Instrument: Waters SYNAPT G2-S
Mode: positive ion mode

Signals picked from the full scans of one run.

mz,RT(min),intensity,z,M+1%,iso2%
296.904,5.30,6.0e2,-,-,-
254.929,5.30,5.5e2,-,-,-
310.122,5.30,3.7e2,-,-,-
354.865,5.30,3.6e2,-,-,-
369.155,5.30,3.4e2,-,-,-
236.982,5.30,3.3e2,-,-,-
237.936,5.30,3.0e2,-,-,-
140.958,5.32,4.0e2,-,-,-
100.958,5.32,3.5e2,-,-,-
108.962,5.32,3.1e2,-,-,-
180.989,5.32,2.8e2,-,-,-
237.014,5.32,2.8e2,-,-,-
243.082,5.34,7.6e2,-,-,-
454.964,5.34,3.5e2,-,-,-
214.181,5.34,3.4e2,-,-,-
272.951,5.34,2.9e2,-,-,-
136.986,5.34,2.6e2,-,-,-
192.942,5.34,2.6e2,-,-,-
404.943,5.34,2.3e2,-,-,-
226.988,5.34,2.3e2,-,-,-
256.930,5.35,3.1e2,-,-,-
385.000,5.37,4.9e2,-,-,-
141.984,5.37,4.3e2,-,-,-
244.868,5.37,3.9e2,-,-,-
262.853,5.37,2.7e2,-,-,-
167.959,5.37,2.1e2,-,-,-
154.983,5.39,4.0e2,-,-,-
402.966,5.39,2.8e2,-,-,-
264.848,5.39,2.8e2,-,-,-
100.933,5.40,5.6e2,-,-,-
317.046,5.40,5.0e2,-,-,-
437.869,5.40,4.8e2,-,-,-
334.910,5.40,4.7e2,-,-,-
359.893,5.40,4.3e2,-,-,-
218.907,5.43,5.8e2,-,-,-
296.898,5.43,4.6e2,-,-,-
265.974,5.43,4.4e2,-,-,-
444.964,5.43,4.1e2,-,-,-
171.150,5.43,3.9e2,-,-,-
335.172,5.43,3.8e2,-,-,-
294.884,5.43,3.7e2,-,-,-
423.220,5.43,3.6e2,-,-,-
240.073,5.43,3.5e2,-,-,-
257.970,5.43,3.4e2,-,-,-
269.980,5.43,3.2e2,-,-,-
340.982,5.43,3.1e2,-,-,-
284.974,5.43,2.7e2,-,-,-
550.345,5.43,2.6e2,-,-,-
262.065,5.45,5.3e2,-,-,-
239.958,5.45,4.0e2,-,-,-
181.984,5.45,3.7e2,-,-,-
305.950,5.45,3.5e2,-,-,-
288.860,5.45,2.5e2,-,-,-
139.989,5.47,8.4e2,-,-,-
225.008,5.47,4.2e2,-,-,-
292.073,5.47,3.8e2,-,-,-
506.317,5.47,2.5e2,-,-,-
196.963,5.48,7.5e2,-,-,-
262.217,5.48,5.4e2,-,-,-
336.891,5.48,3.7e2,-,-,-
192.889,5.48,3.6e2,-,-,-
134.996,5.48,2.3e2,-,-,-
231.098,5.48,2.2e2,-,-,-
258.887,5.50,5.5e2,-,-,-
293.219,5.50,4.8e2,-,-,-
221.038,5.50,4.1e2,-,-,-
328.128,5.50,3.1e2,-,-,-
366.128,5.52,9.2e2,-,-,-
268.117,5.52,8.3e2,-,-,-
373.110,5.52,5.2e2,-,-,-
251.210,5.52,4.7e2,-,-,-
309.083,5.52,3.7e2,-,-,-
234.072,5.52,3.5e2,-,-,-
276.942,5.52,3.3e2,-,-,-
244.904,5.52,3.2e2,-,-,-
236.983,5.52,3.0e2,-,-,-
274.939,5.54,5.5e2,-,-,-
212.975,5.54,5.2e2,-,-,-
225.013,5.54,5.1e2,-,-,-
315.024,5.54,4.5e2,-,-,-
131.064,5.54,4.3e2,-,-,-
368.126,5.54,4.3e2,-,-,-
298.090,5.55,1.1e3,-,-,-
179.163,5.55,5.2e2,-,-,-
123.081,5.55,4.5e2,-,-,-
100.943,5.55,3.9e2,-,-,-
300.089,5.57,7.4e2,-,-,-
234.222,5.57,5.0e2,-,-,-
354.865,5.57,3.4e2,-,-,-
286.130,5.59,8.0e2,-,-,-
258.853,5.59,6.0e2,-,-,-
341.131,5.59,4.4e2,-,-,-
309.111,5.59,4.4e2,-,-,-
401.238,5.59,3.4e2,-,-,-
150.971,5.59,3.1e2,-,-,-
257.098,5.60,1.0e3,-,-,-
167.155,5.60,5.3e2,-,-,-
204.922,5.60,3.3e2,-,-,-
181.986,5.60,3.0e2,-,-,-
168.957,5.60,2.9e2,-,-,-
139.989,5.62,6.5e2,-,-,-
327.965,5.62,4.1e2,-,-,-
140.961,5.62,3.0e2,-,-,-
357.217,5.62,2.9e2,-,-,-
503.316,5.64,5.1e2,-,-,-
136.985,5.64,4.3e2,-,-,-
131.004,5.64,3.8e2,-,-,-
266.177,5.64,3.3e2,-,-,-
262.852,5.64,3.2e2,-,-,-
266.847,5.64,3.2e2,-,-,-
224.958,5.66,6.1e2,-,-,-
404.955,5.66,3.7e2,-,-,-
356.148,5.66,3.2e2,-,-,-
276.198,5.66,3.1e2,-,-,-
354.859,5.66,2.9e2,-,-,-
285.152,5.67,1.1e3,-,-,-
308.119,5.67,9.5e2,-,-,-
265.972,5.67,3.7e2,-,-,-
243.082,5.67,3.6e2,-,-,-
229.102,5.67,3.5e2,-,-,-
194.888,5.67,3.2e2,-,-,-
276.941,5.67,3.0e2,-,-,-
142.962,5.69,4.5e2,-,-,-
254.928,5.69,4.4e2,-,-,-
353.954,5.69,3.0e2,-,-,-
182.987,5.69,2.7e2,-,-,-
234.186,5.71,8.7e2,-,-,-
315.067,5.71,5.5e2,-,-,-
238.885,5.71,5.4e2,-,-,-
282.927,5.71,5.0e2,-,-,-
324.134,5.71,4.4e2,-,-,-
352.136,5.71,2.8e2,-,-,-
280.953,5.72,6.1e2,-,-,-
399.062,5.72,5.7e2,-,-,-
177.128,5.72,2.5e2,-,-,-
249.202,5.74,1.1e3,-,-,-
546.840,5.74,6.3e2,-,-,-
310.121,5.74,6.1e2,-,-,-
286.151,5.74,5.1e2,-,-,-
386.994,5.74,4.5e2,-,-,-
401.056,5.74,4.3e2,-,-,-
506.315,5.74,3.1e2,-,-,-
212.971,5.77,9.6e2,-,-,-
328.157,5.77,8.1e2,-,-,-
265.192,5.77,7.2e2,-,-,-
368.160,5.77,4.9e2,-,-,-
278.569,5.77,3.1e2,-,-,-
427.972,5.77,3.0e2,-,-,-
596.373,5.77,2.7e2,-,-,-
248.202,5.79,1.2e3,-,-,-
194.155,5.79,8.0e2,-,-,-
285.024,5.79,7.7e2,-,-,-
309.105,5.79,5.4e2,-,-,-
346.133,5.79,5.0e2,-,-,-
298.087,5.79,4.1e2,-,-,-
372.274,5.79,3.5e2,-,-,-
328.250,5.79,3.4e2,-,-,-
198.186,5.79,3.4e2,-,-,-
231.099,5.79,2.9e2,-,-,-
343.060,5.80,6.2e2,-,-,-
311.129,5.80,6.2e2,-,-,-
404.154,5.80,5.4e2,-,-,-
313.128,5.80,4.9e2,-,-,-
281.224,5.80,4.9e2,-,-,-
376.175,5.80,4.5e2,-,-,-
311.231,5.80,3.7e2,-,-,-
156.975,5.80,3.2e2,-,-,-
429.951,5.80,3.1e2,-,-,-
239.069,5.82,1.1e3,-,-,-
257.935,5.82,4.4e2,-,-,-
371.066,5.82,3.7e2,-,-,-
358.992,5.82,3.6e2,-,-,-
425.311,5.82,3.0e2,-,-,-
306.241,5.82,2.4e2,-,-,-
337.141,5.84,1.1e3,-,-,-
215.087,5.84,4.3e2,-,-,-
373.012,5.84,3.7e2,-,-,-
226.053,5.84,3.5e2,-,-,-
136.985,5.86,5.3e2,-,-,-
373.051,5.86,5.0e2,-,-,-
329.944,5.86,3.8e2,-,-,-
318.865,5.86,2.8e2,-,-,-
354.145,5.87,9.4e2,-,-,-
238.199,5.87,5.5e2,-,-,-
292.191,5.87,5.2e2,-,-,-
255.080,5.87,5.1e2,-,-,-
336.150,5.87,5.0e2,-,-,-
372.972,5.87,4.4e2,-,-,-
239.172,5.87,4.4e2,-,-,-
147.117,5.87,4.1e2,-,-,-
396.150,5.87,3.7e2,-,-,-
366.989,5.89,1.0e3,-,-,-
249.210,5.89,4.7e2,-,-,-
224.957,5.89,4.5e2,-,-,-
369.972,5.89,4.3e2,-,-,-
356.147,5.91,6.7e2,-,-,-
545.322,5.91,5.5e2,-,-,-
283.996,5.91,4.1e2,-,-,-
177.041,5.91,3.7e2,-,-,-
360.974,5.91,3.4e2,-,-,-
229.933,5.91,3.3e2,-,-,-
299.169,5.91,3.1e2,-,-,-
464.375,5.92,1.0e3,-,-,-
543.323,5.92,8.0e2,-,-,-
665.922,5.92,7.1e2,-,-,-
509.433,5.92,6.6e2,-,-,-
403.964,5.92,4.7e2,-,-,-
297.010,5.92,3.6e2,-,-,-
249.147,5.92,3.4e2,-,-,-
462.936,5.92,3.3e2,-,-,-
416.981,5.94,6.0e2,-,-,-
308.223,5.94,6.0e2,-,-,-
344.977,5.94,5.2e2,-,-,-
397.161,5.94,5.1e2,-,-,-
225.149,5.94,4.5e2,-,-,-
225.192,5.94,4.4e2,-,-,-
290.076,5.94,4.1e2,-,-,-
284.071,5.94,3.5e2,-,-,-
179.147,5.94,3.2e2,-,-,-
328.128,5.96,8.3e2,-,-,-
329.172,5.96,7.5e2,-,-,-
362.128,5.96,6.3e2,-,-,-
123.961,5.96,5.2e2,-,-,-
284.974,5.96,4.7e2,-,-,-
195.145,5.96,4.2e2,-,-,-
271.958,5.96,4.0e2,-,-,-
266.883,5.96,3.6e2,-,-,-
273.148,5.96,3.6e2,-,-,-
367.268,5.98,6.2e2,-,-,-
731.459,5.98,6.0e2,-,-,-
389.252,5.98,6.0e2,-,-,-
330.960,5.98,5.3e2,-,-,-
358.995,5.98,4.6e2,-,-,-
320.224,5.98,4.5e2,-,-,-
323.234,5.98,4.2e2,-,-,-
250.181,5.99,1.1e3,-,-,-
253.079,5.99,6.3e2,-,-,-
306.243,5.99,5.3e2,-,-,-
298.238,5.99,4.9e2,-,-,-
254.212,5.99,4.3e2,-,-,-
383.035,5.99,4.2e2,-,-,-
142.962,5.99,3.1e2,-,-,-
552.685,5.99,3.0e2,-,-,-
181.171,6.01,1.1e3,-,-,-
228.197,6.01,1.1e3,-,-,-
240.069,6.01,7.1e2,-,-,-
358.287,6.01,4.4e2,-,-,-
253.014,6.01,3.4e2,-,-,-
290.212,6.03,1.1e3,-,-,-
212.977,6.03,1.0e3,-,-,-
376.176,6.03,7.6e2,-,-,-
253.997,6.03,7.2e2,-,-,-
325.054,6.03,6.8e2,-,-,-
159.118,6.03,5.3e2,-,-,-
632.387,6.03,5.2e2,-,-,-
404.156,6.03,5.1e2,-,-,-
309.205,6.03,4.8e2,-,-,-
508.321,6.03,4.7e2,-,-,-
304.189,6.03,3.8e2,-,-,-
193.164,6.03,3.7e2,-,-,-
262.926,6.03,3.5e2,-,-,-
427.973,6.03,3.2e2,-,-,-
272.223,6.04,1.1e3,-,-,-
403.154,6.04,1.0e3,-,-,-
243.081,6.04,8.4e2,-,-,-
354.149,6.04,8.3e2,-,-,-
372.971,6.04,5.6e2,-,-,-
538.009,6.04,4.9e2,-,-,-
248.062,6.04,4.2e2,-,-,-
220.171,6.04,4.1e2,-,-,-
552.349,6.06,8.2e2,-,-,-
206.007,6.06,6.9e2,-,-,-
227.057,6.06,5.8e2,-,-,-
493.148,6.06,4.9e2,-,-,-
179.144,6.06,4.4e2,-,-,-
262.182,6.06,3.7e2,-,-,-
145.103,6.06,3.1e2,-,-,-
275.203,6.08,5.6e2,-,-,-
222.150,6.08,5.6e2,-,-,-
212.202,6.08,5.5e2,-,-,-
325.146,6.08,4.6e2,-,-,-
194.119,6.08,3.0e2,-,-,-
489.270,6.11,8.8e2,-,-,-
322.135,6.11,7.6e2,-,-,-
611.053,6.11,6.4e2,-,-,-
325.249,6.11,6.3e2,-,-,-
274.217,6.11,6.1e2,-,-,-
310.238,6.11,5.7e2,-,-,-
134.015,6.11,4.9e2,-,-,-
279.005,6.11,4.5e2,-,-,-
403.015,6.11,4.4e2,-,-,-
254.249,6.11,3.5e2,-,-,-
278.213,6.12,9.0e2,-,-,-
263.164,6.12,6.8e2,-,-,-
199.133,6.12,6.8e2,-,-,-
339.161,6.12,6.2e2,-,-,-
278.569,6.12,5.5e2,-,-,-
334.239,6.12,5.1e2,-,-,-
131.086,6.12,4.7e2,-,-,-
150.046,6.12,4.5e2,-,-,-
131.931,6.12,4.1e2,-,-,-
528.339,6.14,1.1e3,-,-,-
351.974,6.14,6.2e2,-,-,-
282.923,6.14,4.8e2,-,-,-
313.180,6.14,4.6e2,-,-,-
493.301,6.16,7.8e2,-,-,-
270.128,6.16,6.1e2,-,-,-
356.150,6.16,5.9e2,-,-,-
293.174,6.16,5.9e2,-,-,-
249.204,6.16,5.6e2,-,-,-
179.020,6.16,5.5e2,-,-,-
121.102,6.16,4.7e2,-,-,-
133.096,6.16,4.1e2,-,-,-
414.111,6.16,4.1e2,-,-,-
120.025,6.16,3.8e2,-,-,-
323.949,6.16,3.5e2,-,-,-
533.294,6.18,1.0e3,-,-,-
256.113,6.18,7.1e2,-,-,-
462.935,6.18,6.2e2,-,-,-
373.008,6.18,5.8e2,-,-,-
139.988,6.18,5.8e2,-,-,-
252.161,6.18,4.2e2,-,-,-
573.367,6.19,1.1e3,-,-,-
177.040,6.19,6.9e2,-,-,-
209.161,6.19,6.6e2,-,-,-
342.962,6.19,6.4e2,-,-,-
250.039,6.19,6.3e2,-,-,-
305.119,6.19,5.1e2,-,-,-
131.970,6.19,4.4e2,-,-,-
280.231,6.19,4.0e2,-,-,-
271.239,6.19,3.9e2,-,-,-
147.117,6.19,3.7e2,-,-,-
223.028,6.19,3.5e2,-,-,-
208.170,6.21,1.0e3,-,-,-
165.040,6.21,9.0e2,-,-,-
163.061,6.21,8.6e2,-,-,-
282.129,6.21,7.0e2,-,-,-
537.325,6.21,6.7e2,-,-,-
111.969,6.21,6.1e2,-,-,-
274.224,6.21,5.4e2,-,-,-
272.941,6.21,5.1e2,-,-,-
337.240,6.21,4.6e2,-,-,-
237.233,6.21,4.1e2,-,-,-
249.191,6.21,3.8e2,-,-,-
577.321,6.23,8.7e2,-,-,-
590.375,6.23,6.0e2,-,-,-
243.212,6.23,5.8e2,-,-,-
283.239,6.23,5.8e2,-,-,-
267.123,6.23,5.6e2,-,-,-
326.197,6.23,4.4e2,-,-,-
334.838,6.23,3.7e2,-,-,-
353.281,6.23,3.4e2,-,-,-
277.227,6.24,1.0e3,-,-,-
279.094,6.24,9.1e2,-,-,-
306.207,6.24,8.9e2,-,-,-
372.276,6.24,8.4e2,-,-,-
385.002,6.24,5.8e2,-,-,-
105.071,6.24,5.0e2,-,-,-
350.245,6.24,4.5e2,-,-,-
368.160,6.24,4.4e2,-,-,-
280.196,6.24,3.6e2,-,-,-
298.166,6.26,1.1e3,-,-,-
279.238,6.26,1.1e3,-,-,-
621.346,6.26,7.3e2,-,-,-
312.254,6.26,7.1e2,-,-,-
208.914,6.26,5.7e2,-,-,-
253.186,6.28,5.7e2,-,-,-
309.213,6.28,5.0e2,-,-,-
640.396,6.28,4.0e2,-,-,-
284.895,6.28,3.6e2,-,-,-
255.087,6.30,9.7e2,-,-,-
447.294,6.30,6.8e2,-,-,-
327.147,6.30,6.6e2,-,-,-
330.933,6.30,5.5e2,-,-,-
154.983,6.30,5.2e2,-,-,-
248.060,6.30,3.5e2,-,-,-
227.213,6.31,8.2e2,-,-,-
425.312,6.31,8.2e2,-,-,-
276.200,6.31,8.0e2,-,-,-
442.338,6.31,7.7e2,-,-,-
273.144,6.31,4.9e2,-,-,-
263.217,6.31,4.6e2,-,-,-
426.332,6.31,4.2e2,-,-,-
107.086,6.31,4.0e2,-,-,-
119.086,6.33,1.0e3,-,-,-
237.076,6.33,6.6e2,-,-,-
253.224,6.33,6.2e2,-,-,-
123.118,6.33,4.8e2,-,-,-
283.995,6.33,4.8e2,-,-,-
310.242,6.33,4.6e2,-,-,-
313.247,6.33,3.7e2,-,-,-
271.113,6.35,1.2e3,-,-,-
442.988,6.35,1.1e3,-,-,-
263.995,6.35,1.0e3,-,-,-
317.064,6.35,1.0e3,-,-,-
371.064,6.35,8.0e2,-,-,-
569.148,6.35,7.1e2,-,-,-
123.081,6.35,6.9e2,-,-,-
159.117,6.35,4.2e2,-,-,-
748.469,6.36,1.0e3,-,-,-
